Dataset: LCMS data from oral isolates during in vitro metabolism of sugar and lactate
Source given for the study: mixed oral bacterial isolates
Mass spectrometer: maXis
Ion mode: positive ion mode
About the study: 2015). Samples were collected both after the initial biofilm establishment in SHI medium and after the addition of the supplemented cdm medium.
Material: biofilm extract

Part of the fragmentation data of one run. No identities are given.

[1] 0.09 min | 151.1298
strong (>30%): 135.1033
medium (5-30%): 120.0795 134.0958 136.1061 151.1302

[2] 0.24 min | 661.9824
strong (>30%): 659.9837
medium (5-30%): 409.9300 483.8854 572.9719 602.0288 634.3432 661.9854
weak (<5%): 359.2505 382.1894 389.9319 465.4539 496.3586 551.7355 573.2101 598.6447 622.0078 632.1946 634.0725 637.0126 641.0173 658.8510

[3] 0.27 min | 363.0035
strong (>30%): 363.0051
medium (5-30%): 109.0279 180.9033 196.9529 198.8802 214.9661 226.9026 230.0462 239.0310 240.9456 245.9419 247.9247 251.0241 255.0425 261.0708 262.9050 263.0341 266.8914 271.8530 298.8275 316.8412 316.9958 325.0448 327.0298 328.0334 329.0098 343.0490 361.0118

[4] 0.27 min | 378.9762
strong (>30%): 245.0220 263.0349 278.8856 341.0143 359.0263 377.0331 378.9792
medium (5-30%): 162.9099 172.9516 176.9237 196.8822 202.1077 216.8975 226.0131 233.0272 233.0490 257.0222 268.1025 270.8170 275.9074 282.1071 286.9311 286.9850 293.0007 313.1100 334.9276 351.1489 362.9948

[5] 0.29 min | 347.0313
strong (>30%): 347.0312
medium (5-30%): 136.9341 142.9458 147.0267 171.0124 175.0150 186.0577 193.0695 226.9626 228.9809 230.9829 239.0391 240.9580 246.9260 250.9989 254.8318 260.8878 268.8882 274.9015 281.0118 288.0650 288.9743 291.0214 297.9852 305.2400 316.9001 321.9438 328.0467

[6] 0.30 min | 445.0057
strong (>30%): 347.0325
medium (5-30%): 120.0626 152.9579 163.0217 222.0394 228.9638 239.0460 256.8819 259.9981 260.9910 265.0672 289.0352 299.8846 302.9806 310.0362 316.9887 327.0238 348.0305 349.0287 353.9852 357.0038 359.0255 360.9955 362.9171 382.9759 398.4749 404.8688 443.0189

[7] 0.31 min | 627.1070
strong (>30%): 325.0492
medium (5-30%): 164.9253 289.2516 310.9548 326.0536 327.0393 342.0159 344.0764 347.0356 359.0217 360.0355 377.0294 380.0137 384.8475 401.4320 415.9883 431.9572 433.0623 456.9950 459.0825 511.0309 531.0687 534.0402 536.9780 584.9290 622.0276 624.0330 627.1036

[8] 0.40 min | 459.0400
strong (>30%): 263.0376 341.0147 359.0236 361.0234 377.0352 459.0428
medium (5-30%): 136.9330 141.9860 174.9938 185.0843 193.0055 205.0352 245.0374 246.0791 269.0446 309.0135 318.9795 325.0542 341.9827 356.9921 357.0320 358.9599 360.0241 379.0275 379.8972 389.3661 399.9698 421.3962

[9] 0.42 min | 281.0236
strong (>30%): 162.9980 181.0076 263.0124
medium (5-30%): 97.0646 114.0064 129.9787 135.0049 159.9739 160.9748 161.0051 163.9978 169.0116 178.9811 180.0931 182.0159 186.9137 207.0262 213.0340 219.2191 221.0380 223.9740 243.0262 245.0058 246.0010 262.0332 265.0184 271.9840 281.0248

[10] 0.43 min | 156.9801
strong (>30%): 147.0120 155.0810
medium (5-30%): 93.9971 100.0938 101.0278 110.9743 111.0697 125.0104 127.0884 129.0026 138.0035 138.9672 139.0723 142.0168 156.9775

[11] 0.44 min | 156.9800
strong (>30%): 155.0807
medium (5-30%): 99.0908 103.0038 106.0006 110.0548 110.9763 127.0849 138.0042 138.0497 141.0059 147.0123 154.0020 156.9809
weak (<5%): 111.9777 113.0670 138.1397

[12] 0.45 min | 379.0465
strong (>30%): 259.0284 260.0318 261.0226 277.0392
medium (5-30%): 113.0094 127.0200 133.0063 141.0042 142.9469 159.0134 160.0130 161.0061 168.0221 169.0081 177.0232 195.1211 213.0232 225.0083 231.0333 241.0181 242.0221 262.0182 278.0445 279.0353 303.0660 359.0121 360.0241 379.0473

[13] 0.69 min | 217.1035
strong (>30%): 217.1048
medium (5-30%): 100.9558 110.9740 128.9835 136.9330 137.0355 146.0990 148.9538 156.0215 164.0931 165.0020 167.9653 170.0247 170.9082 172.1333 172.9521 174.9907 176.9342 193.0003 197.9754 199.0185 201.0790 209.0903 213.0050 215.0227 215.0869 215.1861
weak (<5%): 133.0094

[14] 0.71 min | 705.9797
strong (>30%): 644.0104
medium (5-30%): 254.9174 291.9386 316.9495 325.2157 402.9885 416.7883 418.2930 430.9236 461.8883 466.8847 492.8662 518.0009 522.8270 537.0615 538.8432 555.4903 582.0180 585.9401 594.9300 602.0153 603.0081 607.4120 622.0355 643.8621 645.0165 685.9662 705.9835

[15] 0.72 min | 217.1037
strong (>30%): 217.1045
medium (5-30%): 100.9278 105.0479 110.9775 124.9881 127.0851 136.9294 147.0001 147.0677 148.9344 154.9321 160.9521 171.0019 177.0481 177.9602 182.9812 183.9759 186.0034 191.1275 193.0019 194.9405 195.9282 197.0972 197.1223 201.0395 206.9347 211.0171 215.1190

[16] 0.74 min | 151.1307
strong (>30%): 134.0949 135.1037 151.1307
medium (5-30%): 87.9108 93.0697 107.0173 110.0089 120.0790 132.0045 134.0628 136.1057
weak (<5%): 107.0482 108.0761 122.0970 123.0974 130.0128 134.9399 135.0439 137.9387 148.1074 148.9879

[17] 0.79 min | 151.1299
strong (>30%): 134.0950 135.1037 151.1299
medium (5-30%): 107.0832 110.0113 120.0795 132.0063 136.1069 137.0363
weak (<5%): 107.0421 108.0162 109.0134 110.9766 115.0374 124.9882 128.0213 133.0072 133.0439 133.8923 134.9399 136.9631 146.9930 148.1074 149.1167

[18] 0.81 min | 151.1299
strong (>30%): 134.0965 135.1035
medium (5-30%): 110.9717 120.0820 136.1074 148.1109 151.1323
weak (<5%): 91.0548 106.0027 108.9032 110.0026 117.0698 118.9638 122.0574 132.0023 132.0838 135.9335

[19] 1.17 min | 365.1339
strong (>30%): 365.1375
medium (5-30%): 167.1487 205.8625 219.8915 242.9391 248.0562 251.0145 266.9465 275.8709 294.9694 296.3691 297.0547 299.0785 304.1941 306.2594 319.0683 319.2019 324.2151 329.9850 337.1982 339.2133 339.9138 340.9016 343.1467 343.9177 346.0617 347.3105 363.1007

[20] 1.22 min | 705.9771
strong (>30%): 644.0084 705.9800
medium (5-30%): 365.1400 366.9601 371.9714 416.9956 452.9032 482.9489 489.9544 506.9181 518.0009 576.8417 578.8511 582.0214 597.9338 601.4965 618.3945 621.9977 624.9097 639.2950 642.6860 645.0060 645.7118 646.0220 657.9470 669.9004 677.9757 687.8834

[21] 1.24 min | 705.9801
strong (>30%): 644.0093 645.0248
medium (5-30%): 232.9257 328.9446 335.0694 393.8993 411.9027 419.9757 422.2424 438.7798 518.0145 522.7178 524.0063 565.8624 568.8821 579.9625 582.0060 599.8185 602.0175 603.0106 613.0462 613.3961 617.8848 638.4901 645.9990 647.0273 677.9756 705.9729

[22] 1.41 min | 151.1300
strong (>30%): 134.0945 135.1036
medium (5-30%): 105.0724 107.0873 118.0603 120.0816 128.0212 130.9631 132.0028 133.0485 133.0944 136.1060 138.0883 149.0049 151.1298
weak (<5%): 94.0666 134.9445 136.0635 136.1796 137.0449

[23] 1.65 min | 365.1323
strong (>30%): 365.1349
medium (5-30%): 139.0089 168.0066 192.8813 192.9117 192.9421 204.0901 212.9411 220.8753 230.0792 239.2370 276.9259 288.8861 288.9774 291.9453 314.8660 315.8980 317.8749 324.9573 325.0004 326.0632 327.2106 327.9128 339.2169 340.0055 340.9015 355.9497 359.2465

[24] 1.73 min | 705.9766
strong (>30%): 644.0070
medium (5-30%): 267.9457 322.8871 366.0115 399.9301 411.9714 454.8622 455.0065 459.4195 489.4216 507.8641 516.8149 521.8765 575.1510 576.9327 604.0179 606.2160 623.0257 624.6561 645.0034 646.0280 647.0173 650.8400 678.0070 685.9692 690.9876 695.9927 705.9789

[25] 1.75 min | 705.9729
strong (>30%): 644.0135
medium (5-30%): 241.0011 300.9262 373.9701 393.9784 434.9737 435.9663 438.9300 456.0004 456.8380 475.9330 482.8790 506.9764 521.1720 537.9890 550.8938 562.0013 582.0092 583.0244 602.0198 613.0069 622.0284 628.5220 645.0202 648.7447 660.1083 661.9452 705.9717

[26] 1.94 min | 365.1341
strong (>30%): 299.0941 317.0951 365.1352
medium (5-30%): 147.9670 165.9878 169.0427 178.9972 191.9952 204.9042 235.0762 253.0842 254.0286 271.1033 279.0502 279.9852 281.0797 284.9119 289.1075 299.1854 318.0916 319.0649 336.0904 336.1233 341.1160 343.1080 344.1135 345.0815 347.0901

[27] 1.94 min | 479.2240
strong (>30%): 283.1034
medium (5-30%): 186.9873 236.0220 240.9086 261.8852 262.1236 271.0975 277.0259 283.2482 284.1049 285.3219 289.0623 295.1918 301.1128 313.9769 335.0915 358.9526 370.7942 390.4706 392.1241 416.0453 421.0656 422.9218 425.0199 426.9093 441.1094 441.3017 455.5545

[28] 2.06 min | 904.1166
strong (>30%): 644.0090
medium (5-30%): 107.9686 283.1030 284.1076 509.7047 539.7587 588.8924 622.0154 645.0079 665.0572 809.4410
weak (<5%): 304.0242 483.8811 503.8759 548.9572 568.9821 643.2566 644.3120 645.5604 645.9769 656.2536 701.8226 708.4180 732.9403 746.8365 769.5783 793.0085 876.9796

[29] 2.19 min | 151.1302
strong (>30%): 134.0956 135.1036 151.1316
medium (5-30%): 106.0027 107.0751 108.0782 109.0279 110.9778 111.0092 116.9665 118.0712 119.0159 119.0702 120.0791 121.0771 121.0985 122.0157 122.0948 130.9986 132.0038 132.0838 135.0208 136.1042 137.1125 138.0861 149.0292

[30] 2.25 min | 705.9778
strong (>30%): 644.0129
medium (5-30%): 291.9284 313.9908 321.8718 335.0257 368.9376 376.8544 384.3986 406.9134 430.5065 491.9432 512.3589 518.0099 533.0839 533.7137 535.1537 569.2002 572.0479 582.0023 583.6588 595.6535 602.0173 603.0447 643.4633 645.0127 646.0117 658.4780 663.9538
